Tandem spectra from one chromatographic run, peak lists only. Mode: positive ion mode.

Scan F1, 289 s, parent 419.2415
155.0879:93 178.0953:96 195.1241:139 205.1188:84 218.1260:89 221.1261:80 244.9047:91 251.1704:93 259.1363:85 261.1249:80 265.0927:84 288.1632:82 315.1570:283 327.1436:123 345.2541:100 370.8780:164 371.1837:153 373.1559:82 384.2292:93 403.2541:85 417.2289:504 419.2385:999

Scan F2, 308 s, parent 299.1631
70.0272:42 81.9894:43 135.9016:48 149.0891:50 181.9532:39 208.1227:43 208.9390:44 211.0820:45 214.9171:123 219.0977:45 220.9359:47 223.1313:44 232.1185:47 240.9760:48 273.9308:41 276.9334:50 279.2092:54 280.1989:60 297.1392:45 297.1889:71 297.2352:42 299.1603:999

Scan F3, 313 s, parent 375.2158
132.0476:14 161.0863:14 173.1334:16 180.0736:16 198.0740:16 201.0939:13 223.1375:15 226.9633:18 256.1317:14 275.0259:14 277.0729:16 280.9145:13 295.0196:14 298.9125:14 299.8940:14 318.0673:16 330.8803:14 349.1038:13 356.1565:14 373.1574:13 373.1956:69 375.2142:999

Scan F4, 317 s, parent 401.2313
124.0842:113 129.0844:113 167.0620:130 170.9614:130 190.1300:121 208.1116:125 231.1020:125 269.1530:285 269.2120:153 274.1685:155 289.1317:121 296.2981:187 298.9230:143 323.0887:125 325.1754:145 328.8634:207 343.2087:116 355.1831:371 357.1754:128 399.2126:352 399.3050:143 401.2287:999

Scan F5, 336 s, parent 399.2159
109.0997:44 131.0800:49 137.0950:47 167.0675:44 170.0495:43 214.1621:42 219.0925:47 227.1068:82 267.1340:188 286.3199:49 325.1819:42 329.1889:53 336.0422:46 349.3762:43 351.9703:51 355.1852:56 355.2152:43 357.1610:52 375.2092:51 386.9114:45 397.1892:44 399.2133:999

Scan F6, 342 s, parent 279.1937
91.0545:71 107.9674:67 137.0832:67 141.0521:70 152.9565:91 165.0744:78 169.0929:99 174.0987:67 175.0086:78 175.1165:89 185.0055:74 192.1443:75 219.9265:65 254.9548:84 255.9505:70 256.0556:106 257.1269:92 265.1417:84 270.1399:67 277.1418:182 277.1782:116 279.1915:999

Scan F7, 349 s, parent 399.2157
180.0774:36 219.0992:37 227.1042:39 245.1170:49 267.1330:44 271.1236:51 285.1537:40 314.1750:32 327.1429:35 353.1709:792 354.1751:231 355.1811:32 381.2015:96 382.2096:35 396.4044:33 397.1989:98 399.2134:999

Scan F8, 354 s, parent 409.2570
180.9856:51 184.0834:55 187.1121:51 189.0939:68 235.1307:55 242.9279:83 260.1194:56 279.1566:171 280.1599:92 281.1720:89 337.8792:62 347.0060:63 353.6669:69 359.2434:54 362.2980:65 363.3899:57 376.2307:53 406.2567:108 407.1791:85 407.2392:114 407.2674:97 409.2547:999

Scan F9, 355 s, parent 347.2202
135.0815:23 149.0989:21 159.1017:26 192.0695:25 235.0977:25 240.9185:22 249.1685:29 257.0721:27 260.0099:26 260.9094:22 275.7457:28 279.1571:24 281.2061:22 283.8691:23 297.1667:23 299.1945:21 302.8845:44 313.1768:20 320.9059:22 333.9791:27 345.2008:160 347.2175:999

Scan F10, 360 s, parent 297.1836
153.0943:79 160.0423:76 168.9531:76 179.1481:73 179.9589:81 214.9226:84 217.1547:72 248.9239:72 250.0211:69 251.9129:85 257.2385:104 259.0132:78 266.1343:78 267.1420:69 273.1446:72 277.1891:90 279.2308:73 281.9580:72 284.6918:75 290.9011:73 295.1668:72 297.1827:999

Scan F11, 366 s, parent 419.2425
125.0926:103 167.0681:89 181.0925:89 226.9621:108 231.1371:93 247.1305:126 261.1698:120 287.1581:217 288.1637:106 289.1706:101 291.1035:110 305.2059:268 310.0988:99 359.2194:96 375.2156:116 383.2231:131 399.2220:148 401.2332:163 403.2401:184 417.1724:408 417.2127:264 419.2377:999

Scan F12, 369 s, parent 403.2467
135.1187:52 145.9323:60 173.0576:69 176.0949:64 179.0735:55 219.1125:64 230.1158:64 237.1094:57 269.0645:52 280.8928:69 283.2660:59 292.9108:58 317.1275:63 317.9113:57 335.9211:55 354.1853:53 355.1823:57 385.2290:80 400.2175:103 400.3163:84 401.2282:517 403.2461:999

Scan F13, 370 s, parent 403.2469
171.0290:28 174.0119:29 205.0363:32 205.1617:33 210.1118:34 213.1114:37 215.0275:29 226.1325:30 259.1307:32 270.1494:29 275.1580:32 315.1674:34 316.1534:29 317.1699:29 325.1704:30 351.1410:30 355.1864:95 356.1951:49 385.2331:30 400.2173:52 401.2265:398 403.2436:999

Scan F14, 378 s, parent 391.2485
170.9197:67 181.0873:69 184.9809:69 189.1240:51 201.0629:68 206.1207:54 214.9195:50 221.1499:71 231.0859:57 279.1175:49 305.0169:68 305.1685:89 325.0663:56 325.1776:82 327.1617:60 341.0512:50 342.9947:61 371.1557:61 375.2160:53 389.2041:60 389.2597:96 391.2449:999

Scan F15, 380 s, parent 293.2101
140.1103:46 150.0409:47 158.9599:61 161.0912:48 164.9974:53 178.0494:45 188.0224:52 195.1074:55 203.1396:46 205.1787:52 214.9340:43 221.1498:49 222.1544:42 235.0907:54 244.9483:49 249.1812:46 258.9008:46 271.0496:49 273.1881:46 281.0259:42 291.1886:143 293.2077:999

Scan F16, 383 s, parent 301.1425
113.0597:78 145.0990:75 149.1353:88 165.1252:58 187.0466:57 220.9367:57 234.9045:63 245.0765:44 248.9832:109 252.9212:62 255.1736:65 258.2820:68 301.1393:999

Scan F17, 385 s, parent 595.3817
107.9632:70 171.0655:70 200.1186:84 223.0930:68 226.9594:84 263.1276:68 297.1808:73 303.1636:95 315.1985:104 317.2033:76 317.2418:107 331.0760:71 361.2229:75 393.1566:81 499.2622:76 504.7921:75 510.2827:85 524.2725:93 524.8235:79 560.0497:71 593.3273:73 595.3789:999

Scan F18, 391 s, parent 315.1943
134.1118:46 135.0515:38 187.1094:37 191.1026:34 192.8787:52 206.9130:38 222.0477:35 223.0870:39 235.1336:35 248.9112:35 252.9088:44 253.1621:36 267.1969:41 270.9187:37 271.1678:35 274.9203:40 276.9172:46 277.0994:40 278.9180:48 292.8766:49 297.9051:38 315.1931:999

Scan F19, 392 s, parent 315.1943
99.0774:44 122.9474:38 131.0914:41 135.1213:53 147.0866:51 172.1140:46 203.1119:43 205.1736:50 211.1465:40 214.9259:46 219.1070:39 223.0638:55 224.1769:41 245.9064:52 268.2951:48 272.9182:47 276.9444:41 293.1329:57 304.8961:44 313.1726:41 313.2128:43 315.1928:999

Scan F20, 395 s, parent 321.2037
131.0911:83 161.0914:83 179.0974:86 207.1056:95 209.1241:90 217.0872:76 230.1187:93 240.1347:83 246.0900:95 260.9129:98 261.1412:147 270.9155:124 271.0269:80 272.1290:88 276.1031:103 277.2121:117 290.1444:81 290.9417:78 303.9404:83 319.1640:283 319.2242:274 321.2026:999

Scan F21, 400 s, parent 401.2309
127.9854:44 131.0911:33 143.0709:36 168.1417:40 177.0286:37 194.1719:34 207.0989:33 217.1225:35 232.1077:36 247.0901:72 264.1226:50 272.1619:38 289.9005:44 293.1834:33 333.2057:36 355.1899:70 364.2632:39 367.1712:35 368.0527:40 399.1226:33 399.2083:89 401.2280:999

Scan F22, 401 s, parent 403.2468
108.0499:21 147.1126:22 158.0889:24 167.0617:20 245.0447:24 245.1066:22 251.1752:23 263.1216:22 274.1845:21 275.8513:25 291.1518:20 299.1117:21 338.9075:21 339.1970:20 342.2095:30 345.1984:20 354.8463:23 360.1676:22 369.1831:20 400.3126:22 401.2313:301 403.2440:999

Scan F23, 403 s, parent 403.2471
131.0842:40 144.0916:50 154.0240:47 155.1029:39 165.1305:56 177.9566:39 200.9472:40 217.1224:44 231.2191:43 233.0825:53 239.1118:48 269.1461:46 290.1716:41 300.1320:54 315.1601:42 323.2078:96 324.2236:52 360.8771:44 401.1211:47 401.1728:41 401.2301:76 403.2435:999

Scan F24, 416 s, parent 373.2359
171.0755:50 198.1381:42 207.0987:38 214.0301:41 215.0884:49 231.1460:48 231.9000:36 235.0935:49 241.0975:65 244.1388:46 258.1228:37 274.9132:63 287.1343:44 289.3307:50 307.1265:49 308.9080:46 314.8730:47 322.9233:46 325.2128:45 341.2160:38 371.2156:127 373.2343:999

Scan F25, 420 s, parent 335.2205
119.0872:113 147.0797:142 187.1532:70 194.1260:156 198.0602:73 223.1290:129 233.1544:75 234.1566:92 235.1263:230 235.1604:135 250.1849:84 273.1809:74 274.1534:71 275.1602:999 276.1619:105 277.1627:96 277.2455:74 317.2073:129 318.2139:166 333.1716:73 333.2038:137 335.2192:766

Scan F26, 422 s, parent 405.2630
133.0838:65 151.0378:58 153.0921:73 163.9692:62 178.0978:68 202.1232:58 207.0968:68 217.1200:57 251.1577:103 274.1560:66 286.7513:57 287.0952:63 325.0457:66 325.1318:58 336.2237:103 347.2172:137 358.2038:62 361.2540:65 387.2610:109 388.2534:63 403.2507:288 405.2605:999

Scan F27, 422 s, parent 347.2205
101.0004:345 163.0784:380 185.1412:323 211.0597:274 220.1407:738 221.1085:345 235.1373:323 254.0915:274 261.1436:492 263.1011:373 267.1119:415 269.1129:485 273.1433:373 289.2133:302 301.1778:999 308.0739:302 308.1927:387 323.1072:359 324.9380:288 345.0445:323 345.1628:359 345.2384:317

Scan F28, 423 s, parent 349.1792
209.1630:44 218.1237:32 220.1409:58 250.1123:37 261.1480:47 269.1043:35 274.1488:35 275.1555:38 277.2172:62 291.1333:42 301.1762:92 302.1787:64 302.8928:69 305.2099:153 311.2016:35 320.9078:33 323.2548:35 329.0764:33 333.2412:37 347.1766:42 347.2223:81 349.1776:999

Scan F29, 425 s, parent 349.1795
147.0812:36 165.1277:50 199.1199:32 211.0675:36 227.1030:34 231.1393:61 259.1296:70 261.1395:51 262.1588:58 269.1111:55 270.3355:34 287.1952:59 289.0939:36 301.1012:32 301.1772:71 302.0656:34 305.2088:269 306.2114:103 333.1502:34 334.2420:44 347.2157:131 349.1761:999

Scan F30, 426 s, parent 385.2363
112.0884:73 155.0632:65 159.0441:94 177.0178:53 188.9270:60 201.0657:59 220.0768:85 221.1499:78 273.1477:56 274.8939:51 284.3289:57 306.2452:79 307.2178:71 309.2000:112 317.2108:54 332.2249:71 348.8658:68 349.0146:53 367.2014:87 383.2167:59 383.2664:56 385.2330:999

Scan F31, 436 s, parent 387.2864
143.0873:120 145.0990:83 221.0787:122 250.9404:83 252.9086:83 260.7294:98 286.3224:128 307.1163:87 307.1617:90 310.2215:96 311.1968:83 312.2089:88 321.2427:130 353.1987:116 355.2028:83 368.1743:112 370.2663:85 378.2599:96 385.1753:151 385.2337:999 385.2924:193 387.2833:895

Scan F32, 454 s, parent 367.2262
87.9720:9 122.0550:9 122.0704:10 157.0849:9 218.1267:10 223.8012:9 224.0931:11 225.2447:9 258.1204:9 275.2045:9 287.0576:9 287.2633:9 293.2062:30 293.3539:9 300.8878:9 303.1828:10 303.2470:9 327.1811:15 327.2125:9 329.0296:11 350.2633:11 367.2252:999

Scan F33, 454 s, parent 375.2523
115.0708:73 175.1112:59 176.1188:49 191.0093:47 197.0335:50 201.0997:46 203.1314:56 209.1006:47 212.1045:53 231.8522:46 265.0704:58 271.1647:51 277.1726:59 291.8933:53 294.2096:93 299.9284:47 305.1497:54 306.1689:59 309.1853:54 327.1477:48 335.2541:50 375.2493:999

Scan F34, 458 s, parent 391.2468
135.0770:59 135.1141:72 153.0031:49 159.1119:47 190.0531:59 193.0115:58 231.1102:66 234.9018:49 237.0052:53 277.1758:59 293.2076:536 294.2148:55 309.1852:49 316.6704:52 330.2147:51 332.1561:59 343.2173:49 375.3010:55 388.2490:62 389.2238:110 389.2675:84 391.2444:999

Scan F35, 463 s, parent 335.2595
109.0675:94 123.0421:59 123.1282:68 143.0818:58 151.1158:62 165.1282:97 201.0941:55 234.0942:58 235.1305:106 248.1489:63 275.0922:57 279.1904:75 289.1709:79 289.2136:217 289.9514:63 302.6719:75 307.2250:70 317.2481:84 319.2187:79 331.2197:106 333.2326:80 335.2581:999

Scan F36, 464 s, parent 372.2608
133.0996:320 146.0959:336 149.0578:328 159.1120:328 164.0810:328 173.1335:280 175.1428:296 181.0553:288 218.1266:304 263.2362:288 293.2074:583 294.9241:359 295.2284:423 322.8920:415 327.2340:392 357.2421:431 369.8037:296 370.2378:999 370.3780:304

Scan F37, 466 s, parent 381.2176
122.0525:103 301.1525:45 304.3489:48 339.1911:94 345.2381:999 346.2421:186 348.2531:41 378.2706:44

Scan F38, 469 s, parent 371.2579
105.9295:21 109.1015:19 121.0967:20 150.1093:19 153.0473:24 158.1392:22 163.1084:22 170.0309:22 175.0952:19 205.0858:22 205.1189:19 212.0666:19 268.2129:21 293.2079:173 294.2137:20 326.1868:19 351.2768:24 353.0942:21 368.2332:31 369.1911:25 369.2405:77 371.2555:999

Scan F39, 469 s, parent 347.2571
120.0882:102 129.0888:79 131.0865:73 145.1015:79 147.0838:69 171.1175:75 189.0884:81 197.1339:73 201.1305:122 219.1624:83 220.9339:79 235.1335:69 255.1960:79 259.1827:110 266.1015:79 283.1889:87 299.2066:79 302.2285:102 305.1316:71 320.8954:93 345.2288:104 347.2547:999

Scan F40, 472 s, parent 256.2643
116.1128:57 118.0943:73 133.1041:101 156.9799:75 157.1047:89 157.9915:71 180.9881:65 193.1607:65 196.0929:94 197.0277:68 198.0963:70 215.0946:68 216.0472:67 220.2096:67 232.9351:68 234.9382:80 253.1177:76 256.2628:999

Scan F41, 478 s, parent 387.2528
181.0848:64 217.1185:199 218.1229:106 221.1190:73 257.1485:56 258.1568:235 259.1579:58 273.1488:45 275.1645:47 287.1591:86 298.1528:42 299.1623:999 300.1635:199 301.1680:59 316.1672:58 369.2403:170 370.2408:100 385.2321:156 387.2501:742

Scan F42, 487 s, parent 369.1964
143.0875:38 151.0448:42 187.0658:34 198.0909:40 228.8554:36 251.1321:71 263.1288:138 264.1248:67 265.1305:36 269.1428:34 281.1394:138 282.1472:99 295.1561:52 299.1439:51 304.2146:40 305.7266:55 314.7077:60 320.0975:34 337.1670:92 343.2123:38 367.2794:52 369.1947:999

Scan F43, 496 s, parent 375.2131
147.0933:48 275.0950:48 307.2220:999 308.2289:145 309.2283:52 322.7162:42 373.1746:40 373.2736:134

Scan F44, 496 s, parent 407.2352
186.1032:54 203.1140:46 215.1736:48 229.0780:44 242.9315:45 257.2444:49 263.1324:60 275.1907:46 281.1413:106 293.1795:50 297.1770:57 306.2101:60 307.2238:999 308.2274:294 309.2267:41 311.2566:43 313.1815:57 340.1987:46 369.1956:209 371.2531:161 387.2042:148 388.2110:50

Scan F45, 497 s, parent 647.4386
136.1012:65 224.1284:74 226.9485:101 262.8968:67 264.2572:74 275.1600:82 276.1656:106 307.2237:999 308.2215:146 309.2305:67 312.1491:84 330.8330:65 345.2378:111 348.2524:64 361.2299:67 362.9261:113 363.2475:260 364.2528:121 365.2890:80 367.2339:110 534.8428:64 647.4299:230

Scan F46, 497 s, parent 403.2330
135.1139:65 189.1622:110 193.1523:75 232.9168:90 253.2174:80 274.3033:71 279.1505:75 291.2281:101 304.1081:82 307.2239:999 308.2256:121 310.2321:86 333.2557:78 334.1720:77 337.2285:56 343.2230:84 361.1619:77 368.2316:73 371.2542:65 379.7323:93 401.2227:205

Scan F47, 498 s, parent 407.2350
150.9983:63 191.1302:78 204.1168:72 245.9245:66 250.1751:69 250.9155:65 263.1230:84 265.1394:65 275.1940:61 283.1221:82 295.1700:81 307.1864:63 307.2239:999 308.2258:370 309.2325:92 327.1402:69 337.1724:77 356.2918:63 369.1964:196 371.2535:235 372.2621:73 407.2306:130

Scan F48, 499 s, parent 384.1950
91.0526:45 114.9876:41 140.9978:48 143.0067:63 172.8797:41 183.8271:45 195.0105:62 218.1297:50 263.1332:43 273.1448:45 296.1115:44 299.7049:41 307.2239:999 308.2281:245 309.2362:57 311.2327:42 326.2305:50 345.2474:50 347.2535:206 359.2156:51 374.1878:48 384.1929:134

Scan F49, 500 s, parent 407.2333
125.0016:69 175.0112:45 181.0956:50 194.1082:48 243.0896:51 252.8902:84 263.1298:69 273.0264:70 278.0747:49 287.1157:64 307.2241:999 308.2245:238 309.2300:69 315.1814:65 337.1773:49 368.9088:49 369.1912:118 371.2503:47 380.0125:48 388.2002:66 395.1011:49 405.2980:56

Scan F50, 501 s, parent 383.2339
100.0722:72 121.1003:63 136.9759:94 187.1476:68 199.1484:80 229.0271:75 233.1146:81 257.1586:93 279.0944:81 287.1991:76 295.2009:158 307.2232:999 308.2246:174 314.8490:75 317.1594:80 329.2497:75 331.2680:70 335.7315:62 347.2536:439 348.2594:158 361.2154:98 381.2472:81

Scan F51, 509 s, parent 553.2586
133.1021:23 157.0577:25 219.0864:30 258.1559:26 269.2119:24 270.3071:22 272.3003:23 273.1451:24 307.2304:38 399.3301:25 419.2119:30 477.3223:27 486.8622:25 488.2773:23 489.2982:23 489.6857:26 518.3386:29 523.3818:36 550.3586:23 550.6327:38 551.3124:25 553.2568:999

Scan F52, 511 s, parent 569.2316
158.9638:56 159.1120:65 187.0769:57 191.1414:67 226.9476:102 283.1123:78 285.1387:78 286.3133:192 286.3533:55 294.9413:165 299.1538:56 307.2257:116 308.2217:55 334.1799:68 359.2097:67 380.2336:82 435.8658:57 466.3276:57 540.3217:65 566.3535:91 566.3892:67 569.2260:999

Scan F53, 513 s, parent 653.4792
163.1236:87 226.9563:79 269.9628:79 307.2242:694 308.2285:163 322.2231:86 330.8802:91 365.2654:128 366.2740:118 367.1975:71 369.2413:999 370.2425:238 370.8757:106 371.2547:136 379.9148:71 434.2003:72 447.9440:91 505.0735:77 619.4835:69 650.3903:67 650.9186:94 651.4139:77

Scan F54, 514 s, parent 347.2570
113.0702:45 121.0628:31 123.1191:38 130.0764:38 157.1044:46 189.1574:57 201.1217:31 203.1025:31 204.1078:33 215.1760:31 217.1641:31 236.1720:35 255.2084:31 281.2525:36 285.2321:39 327.2440:52 327.7446:36 329.2417:39 333.2299:42 336.2518:42 345.2378:623 347.2535:999

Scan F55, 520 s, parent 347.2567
83.0454:64 95.0322:53 147.0959:71 147.1146:55 149.0067:53 151.0741:53 161.0686:69 165.0947:66 173.9856:55 187.1502:60 200.9557:53 204.1026:65 221.1263:76 285.2157:84 292.9448:56 301.2191:58 307.2213:56 307.2715:53 331.0216:65 337.2502:54 345.2374:322 347.2539:999

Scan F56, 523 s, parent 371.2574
150.0685:37 151.0723:80 163.1061:36 169.0981:31 180.1005:49 221.1989:45 228.1335:34 243.1703:75 291.2020:31 305.9113:35 307.2235:65 309.2309:30 313.2091:31 324.7294:31 333.0784:34 333.1728:33 335.2505:34 353.0872:38 368.4272:45 369.1943:177 369.2733:177 371.2549:999

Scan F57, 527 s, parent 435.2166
107.0817:42 150.0554:40 151.0739:44 171.0314:58 173.0127:41 182.9102:42 217.0816:999 218.0829:122 219.1367:64 241.1191:296 242.1239:49 243.1199:62 259.1295:122 298.2046:173 298.7100:72 301.2128:51 307.2109:142 364.9275:41 413.2128:45 433.2175:44 435.2121:303

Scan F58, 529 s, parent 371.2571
119.0847:69 135.0583:83 149.0939:62 159.1192:77 226.9500:88 229.1261:110 250.0992:77 293.2101:71 301.2115:293 302.2066:66 307.2201:123 337.1656:120 347.1734:69 354.3741:72 355.2739:64 369.1956:190 369.2357:66 369.2978:104 371.2520:999

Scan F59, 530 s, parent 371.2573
135.0513:29 149.1303:29 150.0602:32 155.0852:28 167.0676:38 232.1395:31 239.1290:32 248.9044:32 301.1321:39 301.2075:75 308.8940:34 309.0899:37 314.2093:30 329.1441:30 339.1675:39 339.8716:32 368.4290:38 369.1960:95 369.2467:50 369.2948:72 369.3244:54 371.2555:999

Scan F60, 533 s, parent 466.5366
117.0688:28 156.1377:23 221.1492:22 307.8625:24 318.1621:24 324.2404:26 328.8838:22 330.0977:25 330.8250:22 351.6958:21 352.1513:22 353.2419:28 355.2619:45 369.2328:24 372.2328:29 393.2893:27 397.2226:21 444.1637:22 448.3093:23 463.3286:25 464.7476:22 466.5330:999

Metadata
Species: Cyanobacteria
MS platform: maXis
Preparation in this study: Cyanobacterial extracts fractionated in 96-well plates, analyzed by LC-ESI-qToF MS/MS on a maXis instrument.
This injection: method: LC-ESI-qToF MS/MS, maXis
Data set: Cyanobacteria
